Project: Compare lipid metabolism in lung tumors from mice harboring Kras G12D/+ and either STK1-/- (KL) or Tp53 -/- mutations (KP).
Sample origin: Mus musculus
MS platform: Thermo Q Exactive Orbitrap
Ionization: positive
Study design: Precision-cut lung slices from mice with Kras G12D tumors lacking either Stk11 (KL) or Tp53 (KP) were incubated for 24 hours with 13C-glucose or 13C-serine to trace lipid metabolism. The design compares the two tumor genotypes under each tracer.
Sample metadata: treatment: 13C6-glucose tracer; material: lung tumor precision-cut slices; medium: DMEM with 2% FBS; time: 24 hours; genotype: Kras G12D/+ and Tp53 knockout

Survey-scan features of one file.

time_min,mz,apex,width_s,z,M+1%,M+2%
14.57,846.293,1.3e6,6,1,65,62
14.57,673.577,1.2e6,7,1,55,-
14.57,604.537,1.0e6,7,-,-,-
14.57,656.570,9.6e5,13,-,-,-
14.57,945.714,1.2e6,9,-,-,-
14.57,690.636,1.2e6,6,1,41,-
14.57,634.642,9.6e5,9,-,-,-
14.58,874.630,1.3e6,7,1,64,-
14.59,603.533,2.9e6,7,-,-,-
14.60,632.635,4.4e6,8,-,-,-
14.60,648.594,4.3e6,6,1,45,-
14.60,852.701,1.6e6,8,1,31,-
14.60,1000.813,1.3e6,17,-,-,-
14.60,654.567,8.7e5,7,-,-,-
14.60,835.736,8.1e5,10,-,-,-
14.61,658.671,1.3e6,5,1,54,99
14.62,844.735,6.7e6,9,1,44,12
14.62,944.710,1.8e6,9,-,-,-
14.62,1300.282,9.8e5,4,1,72,41
14.62,688.601,7.6e5,6,1,46,-
14.63,672.626,7.8e6,6,1,44,13
14.63,654.658,5.7e6,6,1,36,41
14.63,851.698,2.4e6,9,-,-,-
14.63,662.685,1.4e6,4,1,43,64
14.63,855.668,1.4e6,7,-,-,-
14.63,830.655,1.1e6,9,1,65,-
14.63,709.693,9.5e5,6,1,52,-
14.63,898.711,3.5e6,9,-,-,-
14.63,633.638,1.9e6,9,-,-,-
14.63,878.665,1.5e6,8,1,51,25
14.63,651.533,1.3e6,8,-,-,-
14.63,1308.248,7.7e5,4,1,117,57
14.64,622.632,9.2e5,6,-,-,-
14.65,640.642,9.1e5,6,-,-,-
14.66,694.671,8.8e6,6,1,47,15
14.66,952.833,7.3e6,24,-,-,-
14.66,629.550,6.4e6,6,1,44,-
14.66,897.706,4.8e6,10,-,-,-
14.66,658.611,3.1e6,6,1,41,24
14.66,907.793,1.3e6,17,-,-,-
14.66,916.677,1.1e6,9,-,-,-
14.66,716.619,8.8e5,10,-,-,-
14.66,600.608,8.2e5,7,1,48,-
14.67,672.593,6.3e6,6,1,41,11
14.67,855.731,2.6e6,10,1,57,20
14.67,655.566,2.2e6,15,-,-,-
14.69,631.566,4.0e6,18,1,44,-
14.69,926.817,3.4e6,19,-,-,-
14.70,953.838,5.1e6,24,-,-,-
14.70,667.606,1.4e6,13,1,34,-
14.70,891.852,8.6e5,16,-,-,-
14.70,979.844,8.6e5,26,-,-,-
14.70,955.852,3.4e6,38,-,-,-
14.70,937.841,1.6e6,23,-,-,-
14.72,906.789,2.1e6,18,-,-,-
14.73,856.775,6.7e6,20,1,61,20
14.73,923.721,3.6e6,10,1,62,55
14.73,927.821,2.7e6,17,-,-,-
14.73,936.838,2.5e6,26,-,-,-
14.74,920.709,8.4e6,27,1,60,28
14.74,873.705,5.7e6,13,1,74,59
14.74,954.849,4.9e6,36,-,-,-
14.74,666.603,3.5e6,11,-,-,-
14.74,930.830,3.4e6,24,-,-,-
14.74,1004.865,2.0e6,25,1,65,-
14.74,919.717,1.8e6,12,-,-,-
14.74,882.822,1.3e6,30,-,-,-
14.74,786.637,1.0e6,9,1,55,-
14.74,684.626,1.0e6,6,1,53,-
14.75,903.741,6.2e6,16,-,-,-
14.75,622.577,1.2e6,8,1,42,-
14.75,926.730,1.2e6,10,-,-,-
14.75,951.742,1.0e6,13,-,-,-
14.75,832.679,8.4e5,10,1,55,-
14.76,877.720,2.3e6,10,1,58,49
14.76,816.649,1.2e6,9,-,-,-
14.77,1498.410,1.3e6,17,-,-,-
14.77,669.613,1.3e6,12,-,-,-
14.77,881.758,1.5e6,18,-,-,-
14.78,1415.978,1.4e6,10,-,-,-
14.78,1398.952,1.4e6,9,1,58,-
14.78,817.653,9.3e5,4,-,-,-
14.78,674.609,9.2e5,8,1,60,-
14.79,929.827,5.3e6,25,-,-,-
14.79,907.755,2.1e6,16,-,-,-
14.79,1419.930,8.7e5,8,-,-,-
14.79,940.808,8.7e5,16,-,-,-
14.80,881.818,4.2e6,34,-,-,-
14.80,1500.410,2.5e6,11,1,83,50
14.80,947.880,1.5e6,17,1,77,-
14.80,854.753,8.1e5,15,-,-,-
14.81,862.777,2.6e6,16,-,-,-
14.81,931.833,2.0e6,17,-,-,-
14.81,956.856,1.3e6,35,-,-,-
14.81,878.789,8.4e5,15,-,-,-
14.82,827.710,3.7e6,23,-,-,-
14.82,846.835,2.9e6,16,-,-,-
14.82,905.817,1.6e6,13,-,-,-
14.82,883.808,1.0e6,13,-,-,-
14.82,876.662,7.6e5,36,-,-,-
14.83,899.723,5.0e6,6,-,-,-
14.83,1499.411,1.9e6,15,-,-,-
14.83,1414.976,1.6e6,9,-,-,-
14.84,648.593,5.4e6,6,1,41,11
14.84,849.845,3.5e6,17,-,-,-
14.84,852.744,3.1e6,16,1,69,-
14.84,877.787,3.1e6,16,-,-,-
14.84,607.566,2.5e6,16,1,40,-
14.84,937.795,2.3e6,20,1,69,-
14.84,885.813,1.1e6,14,-,-,-
14.84,896.710,6.0e6,16,-,-,-
14.84,841.818,5.1e6,17,1,71,86
14.84,845.831,4.7e6,18,-,-,-
14.84,847.838,4.6e6,16,-,-,-
14.84,624.592,4.1e6,10,1,50,15
14.84,934.785,2.9e6,21,1,71,33
14.84,552.498,2.9e6,17,-,-,-
14.84,549.488,2.6e6,17,-,-,-
14.84,810.791,2.0e6,22,-,-,-
14.84,1397.949,1.5e6,10,-,-,-
14.84,1022.817,1.0e6,18,-,-,-
14.84,1000.833,9.8e5,22,-,-,-
14.84,829.688,9.5e5,10,-,-,-
14.84,761.579,8.0e5,43,-,-,-
14.85,904.812,4.8e6,24,-,-,-
14.85,928.775,2.1e6,18,-,-,-
14.85,851.851,2.1e6,16,1,59,59
14.85,589.555,2.0e6,13,1,46,-
14.85,887.823,1.6e6,30,1,37,-
14.85,855.776,1.3e6,24,-,-,-
14.85,843.683,1.2e6,14,-,-,-
14.85,884.809,1.1e6,6,-,-,-
14.86,828.713,2.2e6,19,-,-,-
14.86,1630.486,8.6e5,13,-,-,-
14.87,850.848,2.0e6,16,-,-,-
14.87,859.697,1.1e6,10,1,49,-
14.88,680.582,3.7e6,7,1,45,23
14.88,878.762,1.4e6,14,-,-,-
14.88,960.886,1.0e6,20,-,-,-
14.88,685.599,9.1e5,6,-,-,-
14.89,580.529,1.3e6,18,-,-,-
14.89,526.482,8.6e5,16,-,-,-
14.90,850.762,4.5e6,7,1,45,72
14.90,660.665,2.3e6,6,1,39,20
14.90,828.684,1.4e6,12,-,-,-
14.90,872.746,1.1e6,5,1,51,61
14.90,683.592,8.0e5,6,-,-,-
14.91,822.721,6.7e6,6,1,61,18
14.91,862.711,6.0e6,8,1,61,20
14.91,868.731,4.6e6,7,1,50,41
14.91,844.828,3.1e6,16,-,-,-
14.91,929.778,1.6e6,13,-,-,-
14.91,832.752,1.2e6,6,1,53,93
14.91,553.501,9.8e5,18,-,-,-
14.91,804.684,9.2e5,12,1,56,-
14.91,866.815,8.7e5,7,-,-,-
14.91,862.802,8.2e5,6,-,-,-
14.91,828.738,4.6e6,7,1,62,42
14.91,848.841,2.4e6,18,-,-,-
14.91,858.694,1.9e6,14,-,-,-
14.91,1631.490,9.5e5,7,-,-,-
14.92,980.278,8.6e6,5,1,86,73
14.92,998.817,1.3e6,15,-,-,-
14.92,811.795,1.3e6,20,-,-,-
14.92,678.677,8.4e5,5,-,-,-
14.92,908.762,7.7e5,27,-,-,-
14.93,551.503,2.7e6,37,-,-,-
14.93,882.759,1.3e6,30,-,-,-
14.95,801.684,1.9e6,4,1,33,-
14.95,962.893,1.5e6,58,-,-,-
14.95,1001.833,8.8e5,19,-,-,-
14.96,902.729,6.9e6,21,-,-,-
14.96,879.766,9.5e5,16,-,-,-
14.97,917.698,3.3e6,20,1,68,-
14.98,958.880,3.2e6,59,-,-,-
14.98,692.619,1.6e6,8,1,43,-
14.98,953.757,7.7e5,12,-,-,-
14.98,930.751,1.7e6,19,1,66,-
14.98,963.896,9.4e5,37,-,-,-
14.99,920.850,2.0e6,15,-,-,-
14.99,688.660,8.2e5,7,1,55,-
15.00,924.792,8.1e6,21,-,-,-
15.00,913.826,7.9e6,14,-,-,-
15.00,554.513,3.3e6,29,-,-,-
15.00,959.883,2.4e6,34,-,-,-
15.00,941.802,2.3e6,12,1,52,29
15.00,830.699,1.9e6,8,1,47,18
15.00,928.745,1.1e6,19,1,51,-
15.00,939.796,1.1e6,8,-,-,-
15.00,912.762,1.0e6,9,1,71,79
15.00,674.608,9.8e5,5,-,-,-
15.01,903.793,7.8e6,14,-,-,-
15.01,1440.991,7.1e6,7,1,91,43
15.01,1423.965,6.1e6,8,1,87,47
15.01,573.488,4.4e6,8,1,42,10
15.01,917.840,3.1e6,14,1,72,-
15.01,1445.946,3.0e6,7,1,67,36
15.01,916.836,2.6e6,13,-,-,-
15.01,961.889,2.4e6,31,-,-,-
15.01,832.734,2.2e6,7,1,54,-
15.01,922.718,1.2e6,3,-,-,-
15.02,926.870,8.1e5,14,-,-,-
15.03,650.609,1.0e6,5,-,-,-
15.04,919.846,3.2e6,14,-,-,-
15.04,928.804,1.4e6,19,-,-,-
15.05,929.792,2.1e6,9,-,-,-
15.05,906.803,7.9e6,15,-,-,-
15.05,914.829,4.0e6,14,-,-,-
15.05,921.853,2.9e6,13,1,69,93
15.05,925.866,1.6e6,11,-,-,-
15.05,682.670,1.5e6,7,1,48,-
15.05,841.715,1.3e6,8,-,-,-
15.05,555.517,1.2e6,28,-,-,-
15.06,904.796,5.8e6,14,-,-,-
15.06,847.744,5.4e6,8,-,-,-
15.06,915.833,4.6e6,14,-,-,-
15.06,552.507,9.2e5,9,-,-,-
15.07,849.751,4.1e6,8,1,48,-
15.07,930.795,1.4e6,13,-,-,-
15.08,865.713,5.0e6,7,1,48,18
15.08,626.513,9.8e5,15,1,48,-
15.09,1515.007,1.3e6,7,1,105,51
15.09,859.785,1.1e6,8,1,43,67
15.09,647.503,9.1e5,5,-,-,-
15.10,706.598,4.0e6,6,1,44,12
15.10,851.758,1.8e6,9,-,-,-
15.11,869.747,3.8e6,16,-,-,-
15.11,664.660,2.4e6,5,-,-,-
15.11,1497.980,9.8e5,6,1,103,63
15.11,919.704,9.1e5,10,-,-,-
15.11,1555.377,2.3e6,8,-,-,-
15.11,817.715,1.0e6,6,-,-,-
15.11,1529.382,9.1e5,7,-,-,-
15.11,1531.389,8.2e5,7,-,-,-
15.12,1551.363,1.1e6,7,1,117,-
15.12,1482.364,8.7e5,8,-,-,-
15.13,709.692,3.3e6,8,-,-,-
15.13,665.663,1.0e6,8,-,-,-
15.13,684.758,9.7e5,6,-,-,-
15.14,648.688,4.7e6,7,1,54,-
15.14,646.681,4.5e6,7,-,-,-
15.14,644.674,3.8e6,7,-,-,-
15.14,671.714,1.7e6,7,-,-,-
15.14,662.734,1.5e6,7,1,62,-
15.14,660.728,1.3e6,7,-,-,-
15.14,1479.355,1.0e6,7,-,-,-
15.14,661.730,9.7e5,8,-,-,-
15.15,662.684,4.0e6,8,1,66,-
15.15,1532.392,2.0e6,7,1,93,66
15.15,1556.380,1.5e6,7,1,50,-
15.15,656.713,1.3e6,7,-,-,-
15.15,1530.384,1.0e6,7,-,-,-
15.15,1458.376,9.2e5,6,-,-,-
15.15,1553.371,9.0e5,7,-,-,-
15.15,908.709,8.8e5,8,-,-,-
15.16,1322.264,7.5e6,6,1,94,50
15.16,666.698,5.9e6,8,1,51,91
15.16,664.691,5.2e6,8,1,56,-
15.16,658.670,4.8e6,7,1,39,64
15.16,640.661,4.0e6,7,1,42,93
15.16,652.700,2.7e6,7,1,56,-
15.16,615.627,2.7e6,6,1,35,-
15.16,1554.374,2.4e6,8,-,-,-
15.16,870.751,2.3e6,17,1,37,-
15.16,672.718,2.3e6,7,1,49,69
15.16,676.731,1.8e6,7,1,64,92
15.16,710.696,1.5e6,8,1,38,-
15.16,664.741,1.1e6,6,1,48,-
15.16,657.717,8.8e5,5,-,-,-
15.17,670.711,3.7e6,8,-,-,-
15.17,645.677,2.1e6,7,-,-,-
15.17,688.600,2.1e6,7,1,62,-
15.17,658.720,1.4e6,7,1,66,-
15.17,682.752,1.3e6,6,1,69,-
15.17,742.634,7.6e5,7,-,-,-
15.18,647.685,2.5e6,7,-,-,-
15.18,680.744,1.5e6,8,1,64,-
15.18,614.623,6.1e6,7,-,-,-
15.18,661.681,1.9e6,7,-,-,-
15.18,1480.357,1.6e6,8,1,87,-
15.18,1477.348,1.2e6,8,1,132,-
15.19,556.530,6.1e6,7,1,46,-
15.19,1491.007,1.6e6,7,-,-,-
15.19,608.634,1.0e6,5,1,51,-
15.19,655.710,9.4e5,7,-,-,-
15.20,666.747,7.8e5,7,-,-,-
15.21,1326.300,2.5e6,6,1,100,69
15.21,850.708,1.7e6,11,1,78,-
15.21,1348.280,1.6e6,6,1,102,61
15.21,623.503,1.4e6,7,1,55,-
15.22,717.637,9.5e5,14,-,-,-
15.22,700.649,9.1e5,7,-,-,-
15.23,1492.011,1.6e6,7,1,55,-
15.23,735.708,9.3e5,7,1,55,-
15.24,1474.980,1.4e6,11,-,-,-
15.25,846.695,8.0e6,13,1,56,21
15.25,698.642,5.0e6,7,1,54,-
15.25,583.566,2.5e6,7,1,56,-
15.25,716.634,1.4e6,14,-,-,-
15.25,640.639,1.2e6,5,1,46,-
15.25,718.634,1.0e6,9,1,72,-
15.25,852.645,8.8e5,12,-,-,-
15.26,1469.014,8.2e6,8,-,-,-
15.27,849.705,3.2e6,12,-,-,-
15.28,842.744,1.2e6,6,-,-,-
15.28,1630.486,7.7e5,15,-,-,-
15.29,1470.017,2.9e6,7,1,34,-
15.29,809.779,1.1e6,20,-,-,-
15.29,852.714,8.0e5,12,-,-,-
15.30,1471.963,5.8e6,9,1,74,43
15.31,636.658,1.3e6,6,1,35,-
15.31,550.491,9.4e5,17,-,-,-
15.32,635.654,1.8e6,5,-,-,-
15.32,935.789,1.2e6,13,-,-,-
15.32,921.312,7.8e5,6,-,-,-
15.33,1354.371,9.7e5,10,1,60,-
15.34,694.598,1.3e6,7,1,61,-
15.35,808.776,1.7e6,23,-,-,-
15.35,1350.374,1.2e6,10,-,-,-
15.36,920.311,7.9e5,6,-,-,-
15.37,645.613,1.1e6,7,1,47,-
15.37,856.680,9.4e5,9,1,77,-
15.37,889.846,8.0e5,18,-,-,-
15.38,1351.374,1.5e6,10,1,107,79
15.39,647.459,2.7e6,6,1,43,-
15.39,610.575,1.4e6,6,1,38,-
15.39,538.528,1.0e6,20,-,-,-
15.39,642.603,5.1e6,8,1,42,-
15.39,647.559,1.1e6,7,-,-,-
15.41,881.819,5.5e6,18,1,22,-
15.41,907.755,2.1e6,15,-,-,-
15.41,884.769,1.5e6,17,1,57,-
15.41,1399.965,9.5e5,14,-,-,-
15.41,905.778,9.3e5,16,-,-,-
15.41,894.693,8.6e5,11,-,-,-
15.42,952.776,4.5e6,14,-,-,-
15.42,903.742,4.3e6,16,-,-,-
15.42,875.722,4.1e6,17,1,57,-
15.42,886.804,2.7e6,16,1,32,-
15.42,981.868,2.7e6,24,1,39,14
15.42,891.852,1.2e6,19,1,67,76
15.42,810.756,9.7e5,19,-,-,-
15.42,890.850,8.5e5,21,-,-,-
15.43,887.746,3.2e6,17,1,65,-
15.43,537.524,2.7e6,21,-,-,-
15.43,781.460,2.3e6,6,1,43,-
15.43,919.716,1.3e6,11,-,-,-
15.43,609.583,1.1e6,7,-,-,-
15.43,866.767,9.6e5,17,1,41,-
15.44,906.751,4.1e6,14,-,-,-
15.44,881.759,1.4e6,13,-,-,-
15.44,656.582,1.2e6,8,1,59,30
15.44,1400.968,8.6e5,15,-,-,-
15.44,908.757,8.5e5,13,-,-,-
15.45,953.779,2.6e6,16,1,41,-
15.45,1416.992,1.1e6,13,1,90,-
15.46,603.535,8.4e5,29,-,-,-
15.46,600.593,8.6e6,6,1,38,8
15.47,605.549,2.7e6,6,1,37,-
15.48,699.678,3.4e6,16,1,52,-
15.48,865.765,1.6e6,18,-,-,-
15.48,909.788,1.3e6,20,-,-,-
15.48,674.609,1.0e6,5,1,48,-
15.51,980.865,3.4e6,26,-,-,-
15.51,702.676,2.1e6,7,1,55,12
15.51,624.593,7.8e5,6,-,-,-
15.52,684.665,1.5e6,8,1,49,-
15.52,676.625,8.1e5,7,-,-,-
15.53,956.852,1.5e6,49,-,-,-
15.53,668.618,9.6e5,12,1,61,-
15.53,633.582,8.7e5,12,-,-,-
15.54,675.737,9.3e5,5,-,-,-
15.55,664.700,3.8e6,7,-,-,-
15.55,634.650,2.6e6,6,-,-,-
15.55,684.767,1.1e6,5,1,55,74
15.56,680.754,1.8e6,6,1,44,81
15.56,676.741,1.2e6,7,1,68,-
15.57,674.642,4.2e6,7,1,47,15
15.57,660.687,3.7e6,7,1,49,99
15.57,670.721,3.3e6,7,1,43,70
15.57,674.734,1.8e6,5,-,-,-
15.57,678.747,1.5e6,7,1,60,-
15.57,720.614,1.3e6,8,1,59,-
15.58,954.848,5.2e6,39,-,-,-
15.58,845.748,4.6e6,12,1,63,32
15.58,666.707,4.2e6,6,1,51,98
15.58,829.747,3.0e6,16,-,-,-
15.58,1493.022,2.1e6,8,1,82,54
15.58,665.704,2.0e6,6,-,-,-
15.58,625.519,1.6e6,10,-,-,-
15.58,932.807,7.6e5,18,-,-,-
15.59,697.690,2.4e6,8,-,-,-
15.59,1475.995,1.5e6,9,1,109,66
15.61,696.686,5.2e6,8,-,-,-
15.61,828.744,4.9e6,16,-,-,-
15.61,1425.980,4.0e6,12,1,96,39
15.61,878.759,2.8e6,20,1,67,-
15.61,1447.962,1.9e6,13,1,82,-
15.61,698.693,8.9e5,6,-,-,-
15.61,912.794,8.6e5,34,-,-,-
